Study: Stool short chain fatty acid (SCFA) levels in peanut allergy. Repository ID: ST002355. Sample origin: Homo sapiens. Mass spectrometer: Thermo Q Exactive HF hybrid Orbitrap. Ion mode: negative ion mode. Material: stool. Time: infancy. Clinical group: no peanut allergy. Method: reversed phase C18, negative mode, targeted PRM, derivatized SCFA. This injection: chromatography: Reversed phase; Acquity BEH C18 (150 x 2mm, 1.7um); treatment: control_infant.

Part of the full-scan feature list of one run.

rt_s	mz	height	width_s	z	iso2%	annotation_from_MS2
317	282.0737	4.4e4	3	1	-
319	215.0098	3.9e4	2	-	-
319	302.8996	2.8e4	100	-	-
321	268.1136	3.5e4	3	1	-
322	226.9974	5.4e4	18	-	-
327	226.9974	5.2e4	6	-	-
328	320.9589	3.9e4	4	-	-
328	215.0098	3.7e4	2	-	-
328	287.0639	2.5e5	4	1	-
328	368.9908	6.2e4	3	-	-
328	360.0434	5.1e4	3	1	-
328	321.9667	3.3e4	3	-	-
328	224.0677	4.6e6	3	1	1
328	292.0557	2.6e5	3	1	-
328	338.0613	5.7e4	4	1	-
328	225.0647	5.0e4	3	1	-
328	436.9785	3.1e4	3	-	-
329	260.0448	1.5e5	3	1	32
329	354.0263	3.8e4	3	1	-
329	226.9972	4.6e4	1	-	-
331	194.9241	5.3e4	14	-	-
331	173.0814	4.4e4	4	-	-
331	181.0380	3.8e4	9	-	-
331	277.9403	4.1e4	7	-	-
332	180.0410	3.3e6	9	1	-
332	216.0181	1.0e5	8	1	33
332	248.0292	7.8e4	9	-	-
332	226.9973	5.1e4	2	-	-
332	278.9303	3.1e4	8	-	-
332	276.9325	5.0e4	8	-	-
333	243.0373	1.7e5	9	1	-
333	294.0350	3.6e4	8	-	-
333	182.9210	2.9e4	1	-	-
334	238.0834	1.7e5	4	1	-
334	382.0212	4.9e4	4	-	-
334	310.0218	4.9e4	4	1	28
334	182.9210	3.2e4	4	-	-
334	337.0409	2.8e4	4	-	-
335	252.0629	2.4e6	4	1	1	C10H10N3O5-
335	320.0505	3.7e5	4	1	2
335	388.0383	8.2e4	4	1	-
335	253.0600	2.8e4	4	-	-
335	342.0325	6.0e4	4	1	-
338	182.9211	3.6e4	3	-	-
339	209.9267	1.2e5	20	-	-
339	192.9286	1.1e5	14	-	-
339	180.9231	7.8e4	4	-	-
339	205.9357	5.8e4	39	-	-
339	166.9261	2.8e4	31	-	-
339	226.9974	5.6e4	17	-	-
340	197.0251	6.8e4	2	-	-
341	197.0280	9.8e4	2	-	-
341	232.9149	9.1e4	238	-	-
341	153.0520	3.6e4	2	-	-
341	191.9459	9.8e4	174	-	-
342	180.0411	1.4e5	2	-	-
342	296.9726	4.2e4	7	-	-
342	281.1088	3.6e4	7	-	-
342	174.9143	2.9e4	6	-	-
343	293.9672	8.8e4	10	-	-
343	170.9437	8.5e4	101	-	-
343	448.0716	3.9e4	4	-	-
343	409.9867	2.9e5	6	1	-
343	153.0521	1.0e5	6	-	-
343	194.0090	5.2e4	2	-	-
343	254.9173	4.3e4	142	-	-
343	297.0012	3.5e4	6	-	-
343	194.1037	3.1e4	2	-	-
343	243.0816	5.6e5	6	-	-
343	311.0694	3.1e5	8	1	-
343	395.1599	2.7e5	4	1	-
343	431.1367	1.2e5	6	-	-
343	477.9743	4.2e4	6	-	-
343	273.0926	3.1e4	4	-	-
344	341.9989	2.2e5	6	1	-
344	154.0694	7.0e4	5	-	-
344	299.0016	5.3e4	6	-	-
344	153.0631	3.1e4	4	-	-
344	266.0673	2.9e4	4	-	-
344	197.0755	5.5e7	6	1	1
344	233.0527	3.3e6	6	1	32
344	260.0720	8.4e5	8	1	-
344	295.9648	5.6e4	11	-	-
344	433.1337	5.1e4	5	-	-
344	152.0458	3.5e4	5	-	-
344	450.0721	3.4e4	5	-	-
345	178.0253	7.0e4	6	-	-
345	244.0849	6.3e4	5	-	-
345	294.9748	6.2e4	7	-	-
345	431.1274	4.6e4	2	-	-
345	321.9414	4.0e4	8	-	-
345	198.0729	5.6e5	6	1	-
345	230.0339	4.4e5	6	-	-
345	195.0541	8.9e4	6	-	-
345	287.1082	8.1e4	6	-	-
345	240.0628	6.4e4	5	-	-
345	200.0829	5.2e4	6	-	-
345	234.0498	4.2e4	5	-	-
345	232.0465	3.5e4	5	-	-
345	323.9385	3.2e4	9	-	-
345	407.9913	2.9e4	5	-	-
345	151.0506	2.9e4	5	-	-
345	194.0571	8.3e6	6	1	1
345	196.0696	5.7e5	6	-	-
345	265.0638	2.4e5	6	-	-
345	232.0310	1.6e5	6	-	-
345	257.0531	1.2e5	7	-	-
345	166.9237	6.6e4	168	-	-
345	392.1413	6.3e4	5	-	-
345	406.9678	5.4e4	5	-	-
345	285.0926	4.2e4	6	-	-
345	338.9800	3.5e4	5	-	-
345	262.0449	3.5e4	6	-	-
345	235.0568	3.4e4	4	-	-
345	279.0006	3.0e4	9	-	-
345	428.1178	3.0e4	6	-	-
345	331.9703	6.2e4	7	-	-
345	277.0026	3.3e4	8	-	-
345	246.9366	2.9e4	238	-	-
346	295.0439	3.8e4	6	-	-
346	231.0373	5.2e4	6	-	-
347	157.0112	1.2e5	74	-	-
347	238.9318	8.9e4	108	-	-
347	308.0505	5.0e4	7	-	-
347	305.0647	4.3e4	5	-	-
347	194.0085	4.2e4	2	-	-
350	170.9438	8.8e4	69	-	-
351	226.9974	5.4e4	18	-	-
354	180.9231	8.7e4	22	-	-
356	215.8684	3.5e4	62	-	-
357	291.0741	3.8e5	3	1	-
357	337.0797	2.7e5	3	1	-
357	354.0699	2.0e5	4	1	-
357	405.0672	6.4e4	3	1	-
357	327.0508	5.6e4	3	1	34
362	284.0894	3.7e4	3	-	-
365	233.9538	2.6e5	4	1	10
367	291.0741	1.0e5	3	1	-
367	323.1003	9.5e4	3	1	-
367	386.0962	3.5e4	3	-	-
367	182.9212	3.1e4	28	-	-
371	419.0133	4.4e4	2	1	67
371	321.1144	5.3e4	2	1	-
373	226.9974	5.1e4	11	-	-
374	257.0684	7.1e4	3	1	-
374	240.9289	3.1e4	237	-	-
376	180.9231	7.3e4	7	-	-
377	294.1294	3.4e4	3	1	-
378	323.1003	2.9e5	3	1	-
378	291.0741	8.3e4	3	1	-
378	386.0962	4.5e4	3	1	-
378	284.1418	4.2e4	3	1	-
379	226.9974	4.5e4	3	-	-
380	180.9231	8.0e4	33	-	-
380	215.0097	3.3e4	1	-	-
380	182.9211	2.9e4	11	-	-
382	226.9974	4.7e4	1	-	-
383	226.9974	4.4e4	1	-	-
383	205.9357	5.1e4	29	-	-
386	226.9975	5.0e4	21	1	-
389	264.0631	4.4e5	3	1	-
389	327.0589	4.3e4	4	1	-
391	158.9779	9.4e4	218	-	-
392	206.0570	3.3e4	3	-	-
392	179.0345	3.2e4	3	-	-
396	238.0835	2.2e5	3	1	-
396	337.1161	4.6e4	3	1	-
398	197.0757	6.0e4	52	-	-
398	194.9240	4.7e4	14	-	-
401	234.0523	5.3e5	3	1	1
403	194.9240	4.4e4	9	-	-
403	449.2279	3.0e4	3	1	-
405	187.0972	1.6e5	12	-	-
406	212.0200	2.9e4	43	-	-
406	282.1293	4.3e4	5	1	-
406	209.0795	3.4e4	9	-	-
407	205.9357	4.8e4	16	-	-
408	215.0098	3.7e4	2	-	-
410	226.9974	4.9e4	14	-	-
411	206.0571	1.0e5	4	1	-
411	194.9241	4.6e4	2	-	-
411	325.1180	4.2e4	3	-	-
412	213.1588	4.3e5	2	-	-
412	309.9954	9.5e4	8	-	-
412	311.9932	6.8e4	8	-	-
413	315.0300	6.5e4	5	-	-
413	250.0784	5.5e4	4	-	-
413	447.1556	4.4e4	4	-	-
413	297.1369	4.2e4	4	-	-
413	293.0309	4.0e4	6	-	-
413	298.9438	2.9e4	7	-	-
413	249.0811	4.8e6	5	1	33
413	463.1934	2.1e5	4	1	32
413	198.9361	1.5e5	5	-	-
413	303.1364	1.0e5	4	1	-
413	347.9985	7.5e4	5	-	-
413	296.0893	3.9e4	3	-	-
413	295.0287	3.9e4	6	-	-
413	289.1207	3.8e4	4	-	-
413	234.9120	3.4e4	137	-	-
413	153.0521	3.3e4	4	-	-
413	337.9698	2.8e4	7	-	-
414	213.1039	7.1e7	5	1	1
414	276.1002	1.1e6	6	1	-
414	214.1012	7.7e5	5	1	-
414	259.1100	6.7e5	5	1	-
414	427.2163	5.0e5	3	1	-
414	281.0920	3.4e5	4	1	-
414	426.0151	3.4e5	5	1	-
414	327.0976	2.9e5	6	1	-
414	250.0719	5.1e4	4	-	-
414	311.0032	4.9e4	6	-	-
414	311.0722	4.8e4	4	-	-
414	480.1279	4.3e4	3	-	-
414	301.1208	4.2e4	5	-	-
414	494.0026	3.4e4	5	-	-
414	313.0011	3.3e4	5	-	-
414	358.0274	2.4e5	5	1	-
414	170.0978	5.5e4	3	-	-
414	317.0253	3.2e4	4	-	-
414	482.1288	3.7e4	2	-	-
414	313.0295	3.2e4	4	-	-
415	212.0980	2.1e6	5	-	-
415	248.0749	1.4e5	5	-	-
415	275.0941	2.9e4	7	-	-
416	244.9856	3.2e4	37	-	-
416	208.0728	2.6e6	4	1	1
417	244.0497	1.6e5	4	1	34
417	170.9437	7.7e4	66	-	-
417	172.9408	3.1e4	71	-	-
417	271.0690	6.9e4	4	1	-
417	209.0701	3.3e4	3	-	-
419	194.9241	4.3e4	7	-	-
419	205.9357	5.1e4	1	-	-
420	226.9974	5.0e4	11	-	-
422	205.9357	4.6e4	3	-	-
423	206.9726	9.5e4	63	-	-
423	205.9357	4.6e4	5	-	-
423	208.9342	2.8e4	87	-	-
423	198.9361	1.5e5	110	-	-
423	180.9231	6.6e4	15	-	-
425	319.0802	4.5e4	3	1	-
431	226.9974	5.1e4	10	-	-
431	180.0410	3.8e4	3	-	-
434	180.9231	5.6e4	48	-	-
438	164.9469	7.3e4	45	-	-
438	267.0762	3.8e4	4	-	-
438	266.0787	3.6e6	4	1	1
438	234.0522	1.2e6	4	1	1
438	329.0745	3.7e5	5	1	-
438	302.0555	2.5e5	4	1	32
438	334.0664	8.5e4	4	1	-
438	362.9696	6.9e4	5	1	63
438	380.0719	5.2e4	4	1	-
438	363.9780	3.2e4	4	-	-
438	310.1575	2.8e4	4	1	-
438	478.9891	2.8e4	4	-	-
439	302.0400	3.8e4	4	1	-
440	260.0446	6.6e4	3	1	-
440	306.0502	3.8e4	3	-	-
440	226.9974	4.6e4	8	-	-
441	368.8903	2.9e4	67	-	-
443	272.0352	3.2e5	3	1	5
444	296.1448	9.6e4	4	1	-
444	205.9357	4.6e4	18	-	-
445	215.0098	3.3e4	1	-	-
447	210.0519	3.1e4	2	-	-
448	181.9760	4.0e4	2	-	-
450	226.9974	4.7e4	3	-	-
451	321.1924	4.8e4	16	-	-
452	181.9760	4.1e4	12	-	-
454	226.9974	4.8e4	6	-	-
456	213.1040	5.5e4	5	-	-
456	197.9630	6.4e4	66	-	-
458	220.0727	5.1e4	4	1	-
459	215.8684	3.7e4	63	-	-
460	205.9357	4.9e4	12	-	-
461	213.1040	4.8e4	23	-	-
462	226.9974	4.3e4	5	-	-
463	205.9357	4.6e4	6	-	-
463	222.0520	5.1e4	4	-	-
464	181.9760	4.3e4	10	-	-
465	220.0728	1.3e5	4	1	-
466	226.9974	4.3e4	7	-	-
467	265.9262	3.0e5	4	1	13
469	302.1826	3.9e4	3	1	-
470	252.0993	4.6e5	3	1	1
470	315.0953	3.9e4	3	1	-
470	320.0869	2.8e4	3	-	-
470	192.9285	1.2e5	135	-	-
474	181.9760	3.8e4	3	-	-
474	226.9974	4.2e4	3	-	-
474	201.1130	6.8e4	8	1	-
475	181.9760	4.0e4	6	-	-
476	226.9974	4.2e4	3	-	-
477	215.0098	3.0e4	1	-	-
479	226.9972	4.4e4	9	-	-
480	185.0815	5.8e4	4	1	-
481	229.1323	3.3e4	4	-	-
482	228.1256	7.7e4	3	-	-
483	339.1005	3.4e5	5	-	-
483	360.0016	6.4e4	5	-	-
483	313.1239	5.2e4	4	-	-
483	395.0206	3.8e4	4	-	-
483	182.1009	3.8e4	4	-	-
483	301.1237	3.6e4	5	-	-
483	436.0226	2.9e4	4	-	-
483	261.0843	7.7e6	4	1	33
483	487.1994	4.6e5	3	1	29
483	370.0302	3.2e5	4	1	-
483	321.9983	1.3e5	15	-	-
483	262.0818	9.5e4	4	-	-
483	323.0751	7.1e4	3	-	-
483	459.1587	5.9e4	3	-	-
483	264.0783	3.8e4	2	-	-
483	368.0350	3.7e4	3	-	-
483	304.1431	3.3e4	4	-	-
483	225.1071	1.2e8	4	1	-
483	451.2227	1.4e6	3	1	3
483	226.1047	1.4e6	3	1	7
483	271.1132	1.0e6	3	1	-
483	224.2135	7.6e4	2	-	-
483	361.0829	3.0e4	4	-	-
483	452.2188	2.8e4	3	-	-
484	293.0952	5.5e5	4	1	-
484	224.1012	5.1e5	4	-	-
484	438.0179	3.8e5	5	1	-
484	315.1396	1.1e5	5	-	-
484	327.0330	1.1e5	4	-	-
484	329.0284	5.4e4	4	-	-
484	181.9760	4.6e4	5	-	-
484	325.0326	3.8e4	4	-	-
484	366.0358	2.8e4	4	-	-
484	170.9436	7.5e4	3	-	-
484	305.0339	5.8e4	6	-	-
484	371.0387	2.8e4	4	-	-
485	444.1282	6.0e5	3	-	-
485	323.9961	9.0e4	15	-	-
485	340.1039	5.3e4	6	-	-
485	260.0779	3.3e4	4	-	-
485	480.1049	2.9e4	2	-	-
485	317.0040	2.8e4	4	-	-
485	182.9769	2.8e4	4	-	-
485	225.1690	2.9e5	1	-	-
485	222.0885	1.2e5	3	-	-
486	445.1317	1.1e5	3	-	-
486	154.9735	1.1e5	140	-	-
486	252.9166	3.5e4	85	-	-
486	172.9408	2.9e4	86	-	-
487	205.9357	5.2e4	18	-	-
487	368.8902	3.2e4	4	-	-
487	173.9256	2.9e4	4	-	-
487	194.9240	5.8e4	6	-	-
487	209.9270	9.8e4	2	-	-
488	229.1321	2.9e5	3	1	-
489	225.0471	4.7e5	1	-	-
489	240.9289	3.3e4	68	-	-
489	313.1239	4.6e4	5	-	-
489	164.9564	2.9e4	53	-	-
490	339.1006	3.6e5	6	-	-
490	152.0458	4.9e4	4	-	-
490	327.9218	3.2e4	47	-	-
490	438.0180	4.1e5	5	1	-
490	327.0331	9.4e4	5	1	42
490	262.0819	7.9e4	4	-	-
490	360.0017	6.1e4	6	-	-
490	361.0830	4.1e4	4	-	-
490	325.0327	3.2e4	5	-	-
490	264.0785	2.9e4	3	-	-
490	317.9517	2.9e4	5	-	-
490	208.9315	2.8e4	74	-	-
490	225.1072	1.1e8	4	1	-
490	261.0843	7.2e6	5	1	30
490	288.1034	1.5e6	5	1	1
490	226.1045	1.0e6	4	1	7
490	293.0952	4.9e5	5	1	-
490	370.0303	3.6e5	4	1	-
490	170.9437	7.9e4	6	-	-
490	323.0063	7.4e4	5	-	-
490	307.0319	5.5e4	4	-	-
490	323.0752	5.4e4	4	-	-
490	182.1009	5.3e4	4	-	-
490	224.2132	4.3e4	3	-	-
490	301.1237	4.2e4	3	-	-
490	349.9728	4.2e4	7	-	-
490	309.1401	4.2e4	6	-	-
490	459.1589	3.9e4	4	-	-
490	436.0225	3.6e4	4	-	-
490	361.9987	3.0e4	4	-	-
491	451.2228	1.3e6	4	1	3
491	271.1132	1.2e6	4	1	-
491	487.1995	4.0e5	4	1	36
491	315.1396	1.0e5	5	1	-
491	205.9358	4.9e4	8	-	-
491	325.0041	4.8e4	4	-	-
491	340.1040	4.7e4	5	-	-
491	371.0388	3.5e4	4	-	-
491	343.0436	3.0e4	4	-	-
491	181.9761	4.8e4	10	-	-
491	395.0206	3.6e4	4	-	-
